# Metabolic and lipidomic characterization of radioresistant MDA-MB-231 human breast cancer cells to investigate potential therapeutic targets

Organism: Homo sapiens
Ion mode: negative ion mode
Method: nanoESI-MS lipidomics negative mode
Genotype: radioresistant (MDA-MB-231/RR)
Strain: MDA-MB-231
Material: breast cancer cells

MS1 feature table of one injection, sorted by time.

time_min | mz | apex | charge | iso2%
0.70 | 771.7 | 2.8e3 | - | -
0.70 | 772.5 | 2.6e3 | - | -
0.70 | 718.6 | 6.9e3 | - | -
0.70 | 557.0 | 6.1e3 | - | -
0.70 | 1066.2 | 3.7e3 | 1 | -
0.70 | 861.3 | 3.0e3 | - | -
0.70 | 693.5 | 2.8e3 | - | -
0.70 | 767.7 | 2.6e3 | - | -
0.71 | 536.0 | 7.4e3 | - | -
0.71 | 615.3 | 4.5e3 | - | -
0.71 | 776.6 | 3.9e3 | - | -
0.71 | 642.1 | 3.8e3 | - | -
0.71 | 589.8 | 3.8e3 | - | -
0.71 | 816.5 | 3.3e3 | 1 | -
0.71 | 1063.0 | 3.3e3 | 1 | -
0.71 | 635.0 | 3.1e3 | - | -
0.71 | 784.8 | 5.1e3 | - | -
0.71 | 606.8 | 4.9e3 | - | -
0.71 | 1040.6 | 4.8e3 | - | -
0.71 | 759.5 | 4.4e3 | - | -
0.71 | 834.8 | 3.7e3 | - | -
0.71 | 791.5 | 3.5e3 | - | -
0.71 | 820.5 | 3.2e3 | - | -
0.71 | 1063.2 | 3.1e3 | - | -
0.71 | 1070.5 | 2.9e3 | - | -
0.71 | 1088.7 | 2.7e3 | - | -
0.71 | 596.2 | 6.8e3 | - | -
0.71 | 835.6 | 4.9e3 | - | -
0.71 | 716.6 | 4.3e3 | - | -
0.71 | 1068.1 | 3.8e3 | 1 | -
0.71 | 591.2 | 3.5e3 | - | -
0.71 | 1068.3 | 3.2e3 | 1 | -
0.71 | 764.4 | 3.2e3 | - | -
0.71 | 792.5 | 3.1e3 | - | -
0.71 | 745.7 | 2.7e3 | - | -
0.71 | 718.6 | 7.4e3 | - | -
0.71 | 612.0 | 7.1e3 | - | -
0.71 | 844.7 | 3.2e3 | - | -
0.71 | 1086.1 | 3.1e3 | - | -
0.71 | 757.2 | 3.0e3 | - | -
0.71 | 1093.8 | 2.9e3 | - | -
0.71 | 549.5 | 2.8e3 | - | -
0.71 | 619.1 | 2.7e3 | - | -
0.71 | 578.1 | 6.2e3 | - | -
0.71 | 761.3 | 6.0e3 | - | -
0.71 | 567.2 | 5.4e3 | - | -
0.71 | 556.7 | 5.2e3 | - | -
0.71 | 559.8 | 4.6e3 | - | -
0.71 | 580.5 | 3.9e3 | - | -
0.71 | 805.0 | 3.5e3 | - | -
0.71 | 593.3 | 3.3e3 | - | -
0.71 | 833.1 | 3.0e3 | - | -
0.71 | 1041.2 | 2.8e3 | - | -
0.72 | 750.6 | 4.5e3 | - | -
0.72 | 721.7 | 4.1e3 | - | -
0.72 | 1038.8 | 3.7e3 | - | -
0.72 | 634.8 | 3.4e3 | - | -
0.72 | 744.6 | 3.2e3 | - | -
0.72 | 510.5 | 2.8e3 | - | -
0.72 | 840.4 | 2.7e3 | - | -
0.72 | 778.6 | 2.6e3 | - | -
0.72 | 508.3 | 2.6e3 | - | -
0.72 | 511.2 | 4.3e3 | - | -
0.72 | 775.5 | 4.2e3 | - | -
0.72 | 861.6 | 3.7e3 | - | -
0.72 | 750.8 | 3.5e3 | - | -
0.72 | 844.5 | 3.3e3 | - | -
0.72 | 618.4 | 3.1e3 | - | -
0.72 | 509.0 | 6.3e3 | - | -
0.72 | 614.4 | 4.3e3 | - | -
0.72 | 831.7 | 4.1e3 | - | -
0.72 | 776.6 | 3.7e3 | - | -
0.72 | 539.1 | 5.9e3 | - | -
0.72 | 540.3 | 4.1e3 | - | -
0.72 | 557.5 | 4.1e3 | - | -
0.72 | 836.8 | 3.5e3 | - | -
0.73 | 719.6 | 5.6e3 | - | -
0.73 | 758.7 | 5.1e3 | - | -
0.73 | 1068.5 | 4.8e3 | - | -
0.73 | 836.6 | 3.8e3 | - | -
0.73 | 774.7 | 3.3e3 | - | -
0.73 | 550.7 | 3.2e3 | - | -
0.73 | 579.4 | 3.1e3 | - | -
0.73 | 812.4 | 2.9e3 | - | -
0.73 | 746.6 | 2.9e3 | - | -
0.73 | 1012.6 | 2.8e3 | 1 | -
0.73 | 858.5 | 2.7e3 | - | -
0.73 | 568.4 | 4.9e3 | - | -
0.73 | 597.3 | 4.3e3 | - | -
0.73 | 774.6 | 4.0e3 | - | -
0.73 | 804.5 | 3.2e3 | - | -
0.73 | 631.7 | 3.1e3 | - | -
0.73 | 512.1 | 3.0e3 | - | -
0.73 | 634.0 | 2.8e3 | - | -
0.73 | 1038.9 | 2.6e3 | - | -
0.73 | 576.1 | 4.3e3 | - | -
0.73 | 617.1 | 3.5e3 | - | -
0.73 | 640.2 | 3.2e3 | - | -
0.73 | 1087.0 | 3.1e3 | - | -
0.73 | 507.1 | 3.0e3 | - | -
0.73 | 792.5 | 2.9e3 | - | -
0.73 | 773.5 | 2.7e3 | - | -
0.73 | 559.3 | 7.1e3 | - | -
0.73 | 615.8 | 6.5e3 | - | -
0.73 | 654.2 | 2.6e3 | - | -
0.73 | 748.6 | 5.8e3 | - | -
0.73 | 834.6 | 4.6e3 | - | -
0.73 | 551.1 | 4.3e3 | - | -
0.73 | 552.2 | 4.1e3 | - | -
0.73 | 569.3 | 3.3e3 | - | -
0.73 | 638.2 | 3.0e3 | - | -
0.73 | 721.3 | 2.9e3 | - | -
0.73 | 1044.3 | 2.7e3 | - | -
0.74 | 592.4 | 4.6e3 | - | -
0.74 | 510.9 | 4.0e3 | - | -
0.74 | 636.3 | 3.0e3 | - | -
0.74 | 1046.9 | 2.6e3 | - | -
0.74 | 538.3 | 5.6e3 | - | -
0.74 | 766.6 | 5.1e3 | - | -
0.74 | 578.4 | 4.1e3 | - | -
0.74 | 579.9 | 4.0e3 | - | -
0.74 | 615.1 | 3.9e3 | - | -
0.74 | 790.7 | 3.8e3 | - | -
0.74 | 640.0 | 3.2e3 | - | -
0.74 | 614.1 | 5.1e3 | - | -
0.74 | 762.8 | 3.9e3 | - | -
0.74 | 1052.7 | 2.8e3 | - | -
0.74 | 1041.4 | 2.6e3 | - | -
0.74 | 612.7 | 6.6e3 | - | -
0.74 | 818.5 | 6.0e3 | - | -
0.74 | 592.2 | 5.0e3 | - | -
0.74 | 744.6 | 3.0e3 | - | -
0.74 | 577.5 | 3.0e3 | - | -
0.74 | 884.6 | 2.7e3 | - | -
0.74 | 1035.3 | 2.7e3 | - | -
0.74 | 846.5 | 2.7e3 | 1 | -
0.74 | 807.0 | 6.0e3 | - | -
0.74 | 784.4 | 4.8e3 | - | -
0.74 | 1062.5 | 3.6e3 | - | -
0.74 | 577.3 | 3.5e3 | - | -
0.74 | 748.3 | 3.1e3 | - | -
0.74 | 1014.6 | 2.9e3 | - | -
0.74 | 631.4 | 2.8e3 | - | -
0.74 | 1085.7 | 2.8e3 | - | -
0.74 | 639.3 | 2.6e3 | - | -
0.75 | 758.2 | 6.0e3 | - | -
0.75 | 758.1 | 5.8e3 | - | -
0.75 | 834.0 | 4.2e3 | - | -
0.75 | 775.7 | 3.6e3 | - | -
0.75 | 791.4 | 3.4e3 | - | -
0.75 | 1068.9 | 3.3e3 | - | -
0.75 | 804.4 | 3.1e3 | - | -
0.75 | 1030.4 | 3.1e3 | - | -
0.75 | 811.2 | 3.0e3 | - | -
0.75 | 628.3 | 2.9e3 | 1 | -
0.75 | 838.4 | 2.8e3 | - | -
0.75 | 550.1 | 4.4e3 | - | -
0.75 | 598.0 | 4.0e3 | - | -
0.75 | 618.0 | 3.4e3 | - | -
0.75 | 512.1 | 3.0e3 | - | -
0.75 | 811.3 | 3.0e3 | - | -
0.75 | 1060.3 | 2.9e3 | - | -
0.75 | 582.5 | 7.3e3 | - | -
0.75 | 805.8 | 4.9e3 | - | -
0.75 | 836.5 | 4.6e3 | - | -
0.75 | 834.5 | 4.5e3 | - | -
0.75 | 632.0 | 4.4e3 | - | -
0.75 | 1040.7 | 4.1e3 | - | -
0.75 | 721.5 | 3.6e3 | - | -
0.75 | 764.6 | 3.5e3 | - | -
0.75 | 623.0 | 3.2e3 | - | -
0.75 | 819.2 | 3.2e3 | - | -
0.75 | 742.6 | 3.0e3 | - | -
0.75 | 1012.5 | 2.7e3 | 1 | -
0.75 | 761.4 | 6.7e3 | - | -
0.75 | 631.0 | 5.6e3 | - | -
0.75 | 588.8 | 4.4e3 | - | -
0.75 | 749.6 | 4.4e3 | - | -
0.75 | 746.6 | 3.9e3 | - | -
0.75 | 1067.1 | 3.8e3 | - | -
0.75 | 636.1 | 3.0e3 | - | -
0.75 | 773.7 | 3.0e3 | - | -
0.75 | 816.5 | 2.9e3 | - | -
0.76 | 588.0 | 5.5e3 | - | -
0.76 | 587.8 | 5.3e3 | - | -
0.76 | 576.0 | 4.4e3 | - | -
0.76 | 581.0 | 4.1e3 | - | -
0.76 | 1030.2 | 3.5e3 | - | -
0.76 | 887.7 | 7.0e3 | 1 | -
0.76 | 593.7 | 4.6e3 | - | -
0.76 | 831.4 | 4.3e3 | - | -
0.76 | 511.3 | 4.3e3 | - | -
0.76 | 640.1 | 4.3e3 | - | -
0.76 | 818.7 | 4.2e3 | - | -
0.76 | 746.8 | 3.3e3 | - | -
0.76 | 791.4 | 2.7e3 | - | -
0.76 | 1084.2 | 2.7e3 | - | -
0.76 | 624.2 | 2.7e3 | - | -
0.76 | 582.2 | 6.7e3 | - | -
0.76 | 540.1 | 4.2e3 | - | -
